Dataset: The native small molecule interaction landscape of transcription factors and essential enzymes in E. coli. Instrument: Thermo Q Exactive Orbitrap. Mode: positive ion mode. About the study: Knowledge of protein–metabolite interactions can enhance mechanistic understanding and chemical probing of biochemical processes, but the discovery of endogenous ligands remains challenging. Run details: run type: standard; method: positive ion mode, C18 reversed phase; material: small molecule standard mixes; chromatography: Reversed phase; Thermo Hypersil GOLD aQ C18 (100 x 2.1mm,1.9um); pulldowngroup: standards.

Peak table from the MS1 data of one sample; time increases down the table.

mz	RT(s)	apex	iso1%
382.802	105	2.3e4	-
256.264	105	2.2e4	-
286.879	106	3.5e4	-
286.959	106	2.5e4	-
371.772	106	2.4e4	-
359.946	106	2.3e4	-
348.804	106	2.1e4	-
306.883	106	2.0e4	-
495.741	107	4.3e4	-
391.825	107	2.9e4	-
168.917	107	2.7e4	-
368.859	107	2.5e4	-
294.884	107	2.5e4	-
502.755	108	4.0e4	-
386.821	108	4.0e4	-
407.006	109	6.7e4	-
326.848	109	3.1e4	-
220.906	109	2.8e4	-
199.181	109	2.7e4	-
273.078	110	2.9e5	-
259.062	110	2.8e5	-
313.005	110	2.8e5	-
444.938	110	2.6e5	-
398.932	110	2.3e5	-
271.013	110	2.3e5	-
261.005	110	2.2e5	-
241.051	110	1.8e5	-
265.025	110	1.8e5	-
182.069	110	1.7e5	-
323.006	110	1.7e5	-
504.941	110	1.7e5	-
380.922	110	1.6e5	-
270.968	110	1.6e5	-
424.932	110	1.5e5	-
187.080	110	1.5e5	-
269.046	110	1.5e5	-
410.955	110	1.4e5	-
434.909	110	1.3e5	-
287.057	110	1.2e5	-
279.002	110	1.2e5	-
